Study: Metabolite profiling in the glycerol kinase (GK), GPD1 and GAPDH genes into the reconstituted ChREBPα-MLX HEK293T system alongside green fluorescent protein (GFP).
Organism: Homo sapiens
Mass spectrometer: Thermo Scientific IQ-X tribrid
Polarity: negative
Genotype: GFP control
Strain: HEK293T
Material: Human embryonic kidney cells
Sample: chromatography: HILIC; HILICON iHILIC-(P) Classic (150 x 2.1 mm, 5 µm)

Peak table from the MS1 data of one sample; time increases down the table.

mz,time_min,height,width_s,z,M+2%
160.949,1.48,1.9e5,4,-,-
255.160,1.48,1.7e5,4,-,-
190.087,1.48,1.7e5,6,-,-
299.186,1.48,1.6e5,6,-,-
72.970,1.48,1.5e5,4,-,-
285.207,1.48,1.5e5,4,-,-
209.154,1.48,1.5e5,4,-,-
329.190,1.48,1.5e5,4,-,-
283.118,1.48,1.5e5,19,-,-
247.082,1.48,1.5e5,4,-,-
285.134,1.48,1.5e5,27,-,-
165.055,1.48,1.5e5,4,-,-
249.113,1.48,1.4e5,4,-,-
269.139,1.48,1.4e5,12,-,-
96.960,1.48,1.3e5,4,-,-
297.134,1.48,1.3e5,19,-,-
283.155,1.48,1.2e5,6,-,-
269.176,1.48,1.2e5,4,-,-
313.165,1.48,1.1e5,12,-,-
179.056,1.48,1.1e5,71,-,-
281.139,1.48,1.1e5,6,-,-
115.004,1.48,1.1e5,4,-,-
259.936,1.48,1.1e5,4,-,-
191.071,1.48,1.0e5,4,-,-
283.264,1.48,1.0e5,4,-,-
75.009,1.48,1.0e5,4,-,-
223.097,1.48,9.8e4,6,-,-
297.170,1.48,9.5e4,4,-,-
165.019,1.48,9.2e4,33,-,-
271.191,1.48,8.7e4,4,-,-
111.009,1.48,8.4e4,4,-,-
169.098,1.48,8.2e4,74,-,-
197.154,1.48,8.1e4,6,-,-
227.201,1.48,7.5e4,7,-,-
118.051,1.48,7.1e4,87,-,-
144.975,1.48,6.9e4,4,-,-
311.150,1.48,6.7e4,6,-,-
95.986,1.48,6.5e4,4,-,-
257.176,1.48,6.5e4,7,-,-
225.149,1.48,6.5e4,6,-,-
118.958,1.48,6.4e4,4,-,-
191.107,1.48,6.4e4,6,-,-
285.171,1.48,6.2e4,25,-,-
295.155,1.48,6.1e4,4,-,-
231.160,1.48,5.9e4,16,-,-
295.118,1.48,5.9e4,12,-,-
267.160,1.48,5.9e4,4,-,-
154.998,1.48,5.2e4,4,-,-
325.165,1.48,5.2e4,6,-,-
287.186,1.48,4.8e4,4,-,-
137.940,1.48,4.8e4,88,-,-
325.129,1.48,4.8e4,12,-,-
343.212,1.48,4.6e4,13,-,-
341.197,1.48,4.6e4,7,-,-
355.176,1.48,4.5e4,19,-,-
311.113,1.48,4.3e4,12,-,-
309.134,1.48,4.0e4,6,-,-
343.176,1.48,3.9e4,28,-,-
353.160,1.48,3.6e4,6,-,-
329.233,1.48,3.4e4,7,-,-
339.181,1.48,3.4e4,6,-,-
279.124,1.48,3.2e4,4,-,-
251.092,1.48,3.0e4,21,-,-
339.145,1.48,2.9e4,19,-,-
122.025,1.48,2.7e4,12,-,-
119.035,1.48,2.6e4,6,-,-
118.992,1.48,2.5e4,34,-,-
323.150,1.48,2.3e4,16,-,-
223.134,1.48,2.2e4,19,-,-
293.103,1.48,2.2e4,9,-,-
145.062,1.48,1.8e4,7,-,-
227.129,1.51,2.0e5,12,-,-
199.134,1.51,1.6e5,7,-,-
178.027,1.51,1.4e5,7,-,-
229.181,1.51,1.3e5,6,-,-
211.134,1.51,1.1e5,6,-,-
498.289,1.51,1.0e5,6,-,-
183.139,1.51,1.0e5,6,-,-
259.155,1.51,9.7e4,10,-,-
102.056,1.51,4.3e4,90,-,-
239.129,1.53,1.1e5,10,-,-
167.108,1.53,1.0e5,13,-,-
287.223,1.53,8.3e4,7,-,-
169.123,1.53,8.1e4,12,-,-
211.061,1.53,7.8e4,12,-,-
115.042,1.53,7.5e4,6,-,-
222.113,1.53,5.2e4,4,-,-
154.063,1.53,4.5e4,9,-,-
277.129,1.53,3.3e4,22,-,-
201.113,1.56,2.1e5,13,-,-
169.014,1.56,1.7e5,6,-,-
748.527,1.56,1.3e5,7,1,-
264.627,1.56,9.4e4,7,-,-
125.024,1.56,7.6e4,6,-,-
277.165,1.56,4.5e4,6,-,-
395.256,1.56,4.3e4,7,-,-
149.107,1.56,3.1e4,7,-,-
192.103,1.56,2.8e4,7,-,-
249.134,1.56,2.2e4,12,-,-
182.046,1.58,1.9e5,7,-,-
764.523,1.58,1.6e5,6,1,-
722.512,1.58,1.3e5,6,1,-
746.512,1.58,9.6e4,7,1,-
197.045,1.58,9.5e4,6,-,-
738.507,1.58,7.8e4,6,-,-
766.537,1.58,7.1e4,6,-,-
178.087,1.58,6.8e4,6,-,-
750.542,1.58,5.0e4,6,-,-
239.059,1.58,4.9e4,12,-,-
762.507,1.58,4.7e4,6,-,-
174.059,1.58,4.6e4,7,-,-
299.222,1.58,4.4e4,6,-,-
99.081,1.58,3.4e4,7,-,-
255.087,1.61,2.1e5,21,-,-
714.507,1.61,1.9e5,7,-,-
167.071,1.61,1.9e5,19,-,-
201.149,1.61,1.7e5,7,-,-
742.538,1.61,1.5e5,6,-,-
269.103,1.61,1.4e5,15,-,-
225.113,1.61,1.3e5,21,-,-
229.072,1.61,1.3e5,10,-,-
299.150,1.61,1.3e5,24,-,-
359.171,1.61,1.1e5,7,-,-
205.108,1.61,1.0e5,7,-,-
218.049,1.61,1.0e5,7,-,-
583.255,1.61,9.2e4,6,-,-
85.029,1.61,9.0e4,7,-,-
186.077,1.61,9.0e4,7,-,-
137.097,1.61,8.7e4,12,-,-
287.150,1.61,8.3e4,24,-,-
623.319,1.61,8.1e4,6,-,-
142.087,1.61,7.9e4,7,-,-
271.155,1.61,7.7e4,13,-,-
299.113,1.61,7.2e4,19,-,-
197.118,1.61,6.9e4,9,-,-
331.176,1.61,6.2e4,19,-,-
327.145,1.61,5.4e4,21,-,-
740.522,1.61,5.4e4,6,-,-
181.123,1.61,4.9e4,9,-,-
165.041,1.61,4.9e4,6,-,-
281.103,1.61,4.9e4,13,-,-
235.082,1.61,4.7e4,7,-,-
347.171,1.61,4.6e4,10,-,-
209.082,1.61,4.6e4,21,-,-
267.087,1.61,4.5e4,13,-,-
217.144,1.61,4.1e4,9,-,-
237.077,1.61,4.0e4,13,-,-
195.066,1.61,4.0e4,16,-,-
212.075,1.61,3.9e4,15,-,-
357.155,1.61,3.9e4,12,-,-
91.022,1.61,3.9e4,12,-,-
329.197,1.61,3.5e4,6,-,-
315.108,1.61,3.1e4,22,-,-
371.171,1.61,2.7e4,22,-,-
355.140,1.61,2.7e4,13,-,-
345.192,1.61,2.5e4,10,-,-
283.082,1.61,2.3e4,9,-,-
570.279,1.61,2.2e4,7,-,-
239.092,1.63,2.0e5,10,-,-
134.894,1.63,2.0e5,13,-,-
261.134,1.63,1.8e5,15,1,-
155.108,1.63,1.7e5,10,-,-
243.087,1.63,1.6e5,33,-,-
275.113,1.63,1.6e5,16,-,-
137.024,1.63,1.5e5,4,-,-
163.076,1.63,1.5e5,7,-,-
215.056,1.63,1.4e5,12,-,-
287.113,1.63,1.4e5,21,1,-
233.103,1.63,1.4e5,10,-,-
621.303,1.63,1.3e5,4,-,-
135.945,1.63,1.3e5,88,-,-
315.145,1.63,1.3e5,25,-,-
219.124,1.63,1.2e5,7,-,-
301.129,1.63,1.2e5,19,1,-
241.071,1.63,1.1e5,9,-,-
496.267,1.63,9.5e4,6,-,-
297.170,1.63,9.3e4,6,-,-
225.077,1.63,9.1e4,16,-,-
181.087,1.63,8.8e4,13,-,-
313.129,1.63,8.7e4,21,-,-
303.145,1.63,8.6e4,18,-,-
205.159,1.63,8.1e4,9,-,-
203.129,1.63,7.9e4,18,-,-
203.056,1.63,7.6e4,6,-,-
136.892,1.63,7.6e4,9,-,-
195.102,1.63,6.5e4,18,-,-
88.012,1.63,6.4e4,6,-,-
317.160,1.63,6.0e4,24,-,-
281.248,1.63,5.5e4,7,-,-
289.165,1.63,5.4e4,9,-,-
345.155,1.63,5.2e4,12,-,-
431.228,1.63,5.1e4,4,-,-
155.035,1.63,5.1e4,10,-,-
341.160,1.63,5.1e4,21,-,-
267.054,1.63,5.1e4,6,-,-
114.902,1.63,4.5e4,43,-,-
297.098,1.63,4.4e4,16,-,-
289.093,1.63,4.3e4,9,-,-
270.812,1.63,4.1e4,88,-,-
239.140,1.63,3.9e4,56,-,-
300.192,1.63,3.8e4,12,-,-
301.202,1.63,3.8e4,21,-,-
165.092,1.63,3.8e4,16,-,-
343.140,1.63,3.7e4,16,-,-
235.170,1.63,3.5e4,6,-,-
154.087,1.63,3.5e4,19,-,-
333.155,1.63,3.5e4,13,-,-
329.124,1.63,3.2e4,19,-,-
271.082,1.63,3.2e4,24,-,-
273.171,1.63,2.9e4,30,-,-
140.072,1.63,2.8e4,25,-,-
135.895,1.63,2.8e4,12,-,-
387.202,1.63,2.7e4,13,-,-
265.108,1.63,2.7e4,21,-,-
319.139,1.63,2.1e4,10,-,-
183.066,1.66,1.9e5,19,-,-
153.092,1.66,1.5e5,10,-,-
142.100,1.66,7.0e4,9,-,-
663.291,1.68,1.8e5,9,1,-
197.082,1.68,1.5e5,21,-,-
171.012,1.68,1.2e5,6,-,-
123.045,1.68,1.1e5,13,-,-
204.033,1.68,1.0e5,7,-,-
302.106,1.68,8.2e4,7,-,-
160.044,1.68,6.8e4,9,-,-
229.156,1.68,5.5e4,6,-,-
448.306,1.68,5.1e4,6,-,-
569.272,1.68,5.1e4,7,-,-
330.203,1.68,4.5e4,6,-,-
139.007,1.68,4.1e4,7,-,-
170.082,1.68,3.7e4,7,-,-
238.108,1.68,2.7e4,39,-,-
273.134,1.71,2.0e5,34,-,-
103.004,1.71,8.9e4,7,-,-
259.082,1.71,7.2e4,21,-,-
149.061,1.71,6.8e4,12,-,-
164.035,1.71,6.7e4,6,-,-
844.569,1.71,6.5e4,7,-,-
699.496,1.71,6.0e4,7,1,-
286.177,1.71,5.3e4,6,-,-
167.035,1.71,5.1e4,9,-,-
842.554,1.71,4.4e4,7,1,-
235.118,1.71,4.4e4,18,-,-
271.191,1.71,4.1e4,12,-,-
245.066,1.71,3.8e4,15,-,-
868.569,1.71,3.4e4,7,-,-
327.181,1.71,3.1e4,25,-,-
330.136,1.71,2.8e4,9,-,-
341.197,1.71,2.3e4,7,-,-
725.512,1.71,1.8e4,6,-,-
125.097,1.73,9.5e4,13,-,-
206.049,1.73,8.6e4,7,-,-
261.098,1.73,7.0e4,16,-,-
804.575,1.73,5.7e4,7,-,-
801.575,1.73,5.5e4,7,-,-
806.591,1.73,4.9e4,7,1,-
776.544,1.73,4.5e4,7,-,-
245.176,1.73,3.7e4,15,-,-
730.538,1.73,3.1e4,6,-,-
816.538,1.73,3.0e4,6,-,-
673.480,1.73,2.9e4,7,-,-
697.481,1.73,2.6e4,6,-,-
205.108,1.75,2.1e5,6,-,-
766.522,1.75,2.1e5,6,1,-
217.072,1.75,2.1e5,16,-,-
174.023,1.75,1.6e5,7,-,-
158.118,1.75,1.4e5,6,-,-
738.492,1.75,1.3e5,7,1,-
790.523,1.75,1.3e5,7,1,-
189.077,1.75,1.0e5,40,-,-
141.092,1.75,1.0e5,16,-,-
253.108,1.75,1.0e5,10,-,-
246.106,1.75,9.9e4,13,-,-
778.559,1.75,9.3e4,7,1,-
130.087,1.75,8.8e4,12,-,-
123.081,1.75,7.8e4,12,-,-
267.124,1.75,7.6e4,12,-,-
141.056,1.75,7.4e4,12,-,-
317.125,1.75,7.1e4,15,-,-
224.090,1.75,7.1e4,6,-,-
206.082,1.75,6.8e4,12,-,-
806.554,1.75,6.8e4,7,1,-
671.465,1.75,6.4e4,7,1,-
773.544,1.75,5.6e4,7,-,-
191.092,1.75,5.2e4,12,-,-
117.019,1.75,4.6e4,62,-,-
645.449,1.75,4.5e4,6,-,-
179.038,1.75,4.0e4,6,-,-
357.192,1.75,3.3e4,24,-,-
154.014,1.75,3.3e4,6,-,-
237.113,1.75,3.0e4,22,-,-
205.071,1.75,2.8e4,40,-,-
417.213,1.75,2.7e4,6,-,-
162.982,1.75,2.6e4,46,-,-
256.091,1.75,2.6e4,19,-,-
139.040,1.75,2.5e4,19,-,-
251.129,1.75,2.4e4,18,-,-
832.569,1.75,2.4e4,6,-,-
179.071,1.75,2.4e4,30,-,-
179.108,1.75,2.2e4,10,-,-
316.122,1.75,2.2e4,6,-,-
299.161,1.75,1.9e4,12,-,-
276.117,1.75,1.5e4,10,-,-
238.128,1.75,1.4e4,44,-,-
115.044,1.78,1.4e5,4,-,-
185.045,1.78,1.2e5,13,-,-
153.056,1.78,6.6e4,12,-,-
249.124,1.78,6.5e4,6,-,-
83.050,1.78,5.9e4,10,-,-
314.171,1.78,5.3e4,7,-,-
635.260,1.78,4.6e4,7,-,-
99.045,1.80,1.6e5,22,-,-
172.098,1.80,1.3e5,7,-,-
257.120,1.80,4.8e4,12,-,-
137.061,1.80,4.8e4,21,-,-
159.030,1.80,3.1e4,9,-,-
344.182,1.80,2.5e4,6,-,-
119.035,1.80,1.9e4,51,-,-
512.272,1.80,1.8e4,6,-,-
259.155,1.83,1.9e5,9,1,-
176.021,1.83,1.7e5,6,1,26
161.082,1.83,1.5e5,9,-,-
464.314,1.83,1.2e5,6,-,-
415.067,1.83,1.1e5,6,-,-
265.148,1.83,1.0e5,79,-,-
329.160,1.83,1.0e5,21,-,-
237.124,1.83,9.5e4,46,-,-
214.145,1.83,7.6e4,4,-,-
123.902,1.83,7.1e4,27,-,-
129.019,1.83,7.0e4,10,-,-
315.181,1.83,6.8e4,21,1,-
114.936,1.83,6.3e4,27,-,-
375.031,1.83,5.7e4,6,-,-
301.165,1.83,5.6e4,31,-,-
130.931,1.83,3.7e4,18,-,-
99.081,1.83,3.6e4,7,-,-
151.076,1.83,3.4e4,30,-,-
317.197,1.83,3.4e4,6,-,-
95.050,1.83,3.3e4,22,-,-
116.934,1.83,3.2e4,16,-,-
132.868,1.83,3.1e4,24,-,-
121.066,1.83,2.9e4,18,-,-
528.309,1.83,2.9e4,6,-,-
125.900,1.83,2.8e4,10,-,-
184.098,1.83,2.5e4,10,-,-
330.149,1.83,2.3e4,7,-,-
138.020,1.83,2.3e4,13,-,-
293.161,1.83,2.3e4,9,-,-
373.150,1.83,2.1e4,7,-,-
110.025,1.83,1.8e4,56,-,-
163.040,1.83,1.8e4,9,-,-
230.111,1.83,1.7e4,18,-,-
135.081,1.83,1.7e4,24,-,-
303.217,1.83,1.7e4,6,-,-
189.040,1.83,1.6e4,13,-,-
178.027,1.85,1.9e5,7,2,-
763.559,1.85,1.6e5,7,1,-
462.299,1.85,1.3e5,6,-,-
761.544,1.85,8.2e4,6,1,-
219.124,1.85,8.0e4,7,-,-
241.125,1.85,6.7e4,6,-,-
524.278,1.85,6.0e4,6,-,-
128.084,1.85,5.4e4,4,-,-
257.176,1.85,5.0e4,7,-,-
183.033,1.85,4.2e4,7,-,-
526.293,1.85,4.1e4,6,-,-
616.470,1.85,3.9e4,6,-,-
134.865,1.85,2.5e4,21,-,-
200.093,1.85,2.4e4,9,-,-
293.150,1.85,2.1e4,9,-,-
272.161,1.85,1.7e4,6,-,-
137.028,1.88,1.9e5,7,-,-
480.309,1.88,1.7e5,7,1,-
500.278,1.88,1.5e5,7,-,-
152.986,1.88,1.4e5,7,-,-
83.991,1.88,1.3e5,9,-,-
250.072,1.88,6.9e4,10,-,-
158.046,1.88,6.1e4,10,-,-
150.056,1.88,5.0e4,6,-,-
735.528,1.88,3.9e4,6,-,-
113.061,1.90,2.1e5,16,-,-
74.025,1.90,1.2e5,10,-,-
275.103,1.90,1.1e5,7,-,-
113.024,1.90,1.0e5,7,-,-
184.061,1.90,9.5e4,10,-,-
300.156,1.90,6.9e4,9,-,-
103.004,1.90,6.4e4,10,-,-
103.040,1.90,3.2e4,19,-,-
109.066,1.90,2.9e4,31,-,-
109.029,1.90,1.7e4,34,-,-
218.075,1.90,1.2e4,9,-,-
234.044,1.93,2.0e5,7,-,-
200.056,1.93,1.5e5,7,-,-
124.991,1.93,1.0e5,6,-,-
158.054,1.93,7.6e4,7,-,-
149.028,1.93,6.8e4,6,-,-
417.177,1.93,5.5e4,7,-,-
140.035,1.93,5.5e4,9,-,-
114.020,1.93,4.5e4,10,-,-
193.087,1.93,4.4e4,7,-,-
